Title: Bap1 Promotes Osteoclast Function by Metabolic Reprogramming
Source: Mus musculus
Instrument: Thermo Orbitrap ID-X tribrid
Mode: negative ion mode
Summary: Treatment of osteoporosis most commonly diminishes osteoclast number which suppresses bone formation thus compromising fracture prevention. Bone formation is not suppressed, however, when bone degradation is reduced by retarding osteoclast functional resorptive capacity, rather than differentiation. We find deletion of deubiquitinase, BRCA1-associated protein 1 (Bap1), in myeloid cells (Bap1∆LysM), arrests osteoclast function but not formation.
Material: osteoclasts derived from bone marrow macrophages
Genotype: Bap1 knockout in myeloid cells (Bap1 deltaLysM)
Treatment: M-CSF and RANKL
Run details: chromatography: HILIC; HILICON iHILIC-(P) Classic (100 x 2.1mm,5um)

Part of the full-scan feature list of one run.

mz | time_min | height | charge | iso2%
138.031 | 3.85 | 5.5e3 | - | -
239.044 | 3.85 | 4.8e3 | - | -
267.106 | 3.85 | 3.1e3 | - | -
231.087 | 3.85 | 2.4e3 | - | -
201.035 | 3.85 | 2.2e3 | - | -
229.131 | 3.85 | 2.2e3 | - | -
154.018 | 3.85 | 1.9e3 | - | -
103.015 | 3.85 | 1.9e3 | - | -
170.024 | 3.85 | 1.7e3 | - | -
299.201 | 3.85 | 1.5e3 | - | -
229.135 | 3.88 | 3.3e4 | - | -
199.038 | 3.88 | 8.1e3 | - | -
273.125 | 3.88 | 5.3e3 | - | -
269.081 | 3.88 | 5.0e3 | - | -
627.824 | 3.88 | 3.6e3 | - | -
389.076 | 3.88 | 3.3e3 | - | -
248.973 | 3.88 | 2.7e3 | - | -
129.031 | 3.88 | 1.5e3 | - | -
117.929 | 3.88 | 1.3e3 | - | -
246.057 | 3.91 | 3.2e4 | - | -
215.033 | 3.91 | 1.7e4 | - | -
276.932 | 3.91 | 1.5e4 | - | -
248.054 | 3.91 | 1.1e4 | - | -
351.101 | 3.91 | 1.0e4 | - | -
229.048 | 3.91 | 9.5e3 | - | -
294.029 | 3.91 | 8.1e3 | - | -
275.935 | 3.91 | 5.4e3 | - | -
217.030 | 3.91 | 4.9e3 | - | -
205.075 | 3.91 | 4.6e3 | - | -
286.912 | 3.91 | 3.9e3 | - | -
211.931 | 3.91 | 3.1e3 | - | -
231.046 | 3.91 | 2.9e3 | - | -
197.068 | 3.91 | 1.7e3 | - | -
137.940 | 3.91 | 1.6e3 | - | -
334.913 | 3.91 | 1.4e3 | - | -
87.973 | 3.94 | 1.3e4 | - | -
203.067 | 3.94 | 6.3e3 | - | -
78.959 | 3.94 | 2.7e3 | - | -
234.931 | 3.94 | 2.6e3 | - | -
300.187 | 3.94 | 2.1e3 | - | -
257.240 | 3.94 | 2.1e3 | - | -
89.970 | 3.97 | 9.6e3 | - | -
259.921 | 3.97 | 2.9e3 | - | -
173.039 | 3.97 | 1.8e3 | - | -
155.002 | 4.00 | 3.6e4 | - | -
196.065 | 4.00 | 2.4e4 | - | -
96.977 | 4.00 | 8.3e3 | - | -
320.161 | 4.00 | 2.8e3 | - | -
200.951 | 4.00 | 2.2e3 | - | -
253.942 | 4.00 | 2.1e3 | - | -
205.160 | 4.00 | 2.0e3 | - | -
162.077 | 4.00 | 1.6e3 | - | -
355.918 | 4.00 | 1.4e3 | - | -
94.925 | 4.03 | 4.2e4 | - | -
198.954 | 4.03 | 3.7e4 | - | -
70.946 | 4.03 | 3.5e4 | - | -
266.090 | 4.03 | 3.4e4 | 1 | -
72.943 | 4.03 | 2.2e4 | - | -
302.066 | 4.03 | 1.7e4 | - | -
252.942 | 4.03 | 1.6e4 | - | -
305.018 | 4.03 | 1.1e4 | - | -
169.098 | 4.03 | 1.0e4 | - | -
197.958 | 4.03 | 8.2e3 | - | -
128.999 | 4.03 | 5.8e3 | - | -
167.013 | 4.03 | 5.7e3 | - | -
304.063 | 4.03 | 5.6e3 | - | -
108.902 | 4.03 | 5.0e3 | - | -
132.946 | 4.03 | 4.3e3 | - | -
199.954 | 4.03 | 4.0e3 | - | -
251.945 | 4.03 | 4.0e3 | - | -
380.905 | 4.03 | 3.9e3 | - | -
130.996 | 4.03 | 3.9e3 | - | -
462.192 | 4.03 | 3.0e3 | - | -
302.928 | 4.03 | 2.9e3 | - | -
277.931 | 4.03 | 2.8e3 | - | -
144.045 | 4.03 | 2.8e3 | - | -
356.915 | 4.03 | 2.6e3 | - | -
150.886 | 4.03 | 2.5e3 | - | -
223.029 | 4.03 | 2.3e3 | - | -
152.884 | 4.03 | 2.2e3 | - | -
173.968 | 4.03 | 2.0e3 | - | -
549.318 | 4.03 | 1.7e3 | - | -
215.129 | 4.03 | 1.7e3 | - | -
336.898 | 4.03 | 1.7e3 | - | -
196.038 | 4.03 | 1.7e3 | - | -
115.076 | 4.03 | 1.6e3 | - | -
260.918 | 4.03 | 1.4e3 | - | -
236.928 | 4.03 | 1.3e3 | - | -
258.075 | 4.06 | 3.2e4 | 1 | 30
222.098 | 4.06 | 9.6e3 | - | -
467.225 | 4.06 | 7.7e3 | 1 | -
467.227 | 4.06 | 7.7e3 | 1 | -
96.922 | 4.06 | 5.7e3 | - | -
141.021 | 4.06 | 3.8e3 | - | -
218.103 | 4.06 | 3.7e3 | - | -
326.072 | 4.06 | 3.0e3 | - | -
434.893 | 4.06 | 2.6e3 | - | -
176.961 | 4.06 | 2.6e3 | - | -
362.029 | 4.06 | 2.3e3 | - | -
333.915 | 4.06 | 2.3e3 | - | -
118.030 | 4.06 | 1.6e3 | - | -
282.056 | 4.06 | 1.6e3 | - | -
112.004 | 4.06 | 1.6e3 | - | -
108.045 | 4.06 | 1.5e3 | - | -
94.925 | 4.09 | 3.6e4 | - | -
179.050 | 4.09 | 6.3e3 | - | -
254.939 | 4.09 | 5.6e3 | - | -
156.041 | 4.09 | 5.4e3 | - | -
360.033 | 4.09 | 5.4e3 | - | -
363.572 | 4.09 | 4.3e3 | - | -
283.079 | 4.09 | 2.8e3 | - | -
71.014 | 4.09 | 2.0e3 | - | -
227.129 | 4.09 | 1.7e3 | - | -
96.977 | 4.12 | 6.8e3 | - | -
714.324 | 4.12 | 6.4e3 | 1 | -
236.079 | 4.12 | 3.5e3 | - | -
494.274 | 4.12 | 1.9e3 | - | -
138.033 | 4.12 | 1.4e3 | - | -
140.976 | 4.15 | 1.8e4 | - | -
714.335 | 4.15 | 1.1e4 | 1 | -
360.034 | 4.15 | 3.8e3 | - | -
130.041 | 4.15 | 3.4e3 | - | -
254.698 | 4.15 | 3.0e3 | - | -
357.164 | 4.15 | 2.7e3 | - | -
581.256 | 4.18 | 2.6e3 | - | -
514.676 | 4.18 | 2.2e3 | - | -
806.418 | 4.18 | 1.4e3 | - | -
501.664 | 4.21 | 3.2e3 | - | -
127.040 | 4.21 | 1.6e3 | - | -
70.946 | 4.24 | 3.7e4 | - | -
87.009 | 4.24 | 1.2e4 | - | -
430.193 | 4.24 | 4.2e3 | - | -
79.030 | 4.24 | 1.5e3 | - | -
278.055 | 4.27 | 2.5e4 | 1 | 28
243.062 | 4.27 | 1.5e4 | 1 | -
504.137 | 4.27 | 7.1e3 | 1 | -
148.044 | 4.30 | 4.2e4 | 1 | -
72.943 | 4.30 | 3.9e4 | - | -
184.020 | 4.30 | 3.7e4 | - | -
178.051 | 4.30 | 2.9e4 | - | -
89.970 | 4.30 | 1.4e4 | - | -
824.383 | 4.30 | 9.1e3 | 1 | -
824.373 | 4.30 | 7.0e3 | - | -
411.686 | 4.30 | 6.8e3 | 2 | -
242.078 | 4.30 | 6.0e3 | - | -
545.738 | 4.30 | 2.9e3 | - | -
323.107 | 4.30 | 2.9e3 | - | -
101.061 | 4.30 | 1.5e3 | - | -
140.976 | 4.33 | 2.9e4 | - | -
187.038 | 4.33 | 2.8e4 | 1 | -
186.017 | 4.33 | 1.2e4 | - | -
126.905 | 4.33 | 1.1e4 | - | -
311.168 | 4.33 | 5.9e3 | - | -
325.184 | 4.33 | 5.2e3 | - | -
497.235 | 4.33 | 3.6e3 | - | -
255.035 | 4.33 | 2.5e3 | - | -
297.153 | 4.33 | 2.5e3 | - | -
439.220 | 4.33 | 1.4e3 | - | -
120.012 | 4.33 | 1.4e3 | - | -
854.383 | 4.37 | 1.2e4 | - | -
427.193 | 4.37 | 4.2e3 | - | -
339.200 | 4.37 | 2.4e3 | - | -
524.249 | 4.37 | 1.7e3 | - | -
621.319 | 4.37 | 1.5e3 | - | -
564.280 | 4.37 | 1.4e3 | - | -
83.025 | 4.40 | 3.4e4 | - | -
117.019 | 4.40 | 1.5e4 | - | -
854.394 | 4.40 | 7.8e3 | - | -
151.061 | 4.40 | 5.5e3 | - | -
649.305 | 4.40 | 4.0e3 | - | -
330.167 | 4.40 | 2.4e3 | - | -
102.020 | 4.43 | 1.9e4 | - | -
189.035 | 4.43 | 1.2e4 | - | -
464.264 | 4.43 | 3.3e3 | - | -
428.288 | 4.43 | 2.3e3 | - | -
466.262 | 4.43 | 1.3e3 | - | -
100.971 | 4.43 | 1.3e3 | - | -
342.096 | 4.46 | 1.2e4 | 2 | -
685.203 | 4.46 | 6.8e3 | - | -
575.335 | 4.46 | 3.9e3 | - | -
629.297 | 4.46 | 2.0e3 | - | -
215.067 | 4.46 | 1.7e3 | - | -
557.341 | 4.46 | 1.7e3 | - | -
629.290 | 4.46 | 1.6e3 | - | -
539.357 | 4.46 | 1.3e3 | - | -
528.248 | 4.46 | 1.3e3 | - | -
105.019 | 4.49 | 2.7e4 | - | -
130.957 | 4.49 | 2.7e4 | - | -
239.059 | 4.49 | 2.3e4 | 1 | 32
116.035 | 4.49 | 1.9e4 | - | -
88.004 | 4.49 | 1.3e4 | - | -
144.970 | 4.49 | 1.2e4 | - | -
116.050 | 4.49 | 4.2e3 | - | -
685.195 | 4.49 | 3.9e3 | 1 | -
575.329 | 4.49 | 3.9e3 | - | -
447.210 | 4.49 | 2.1e3 | - | -
492.272 | 4.49 | 1.7e3 | - | -
202.120 | 4.49 | 1.6e3 | - | -
456.295 | 4.49 | 1.5e3 | - | -
386.086 | 4.49 | 1.4e3 | - | -
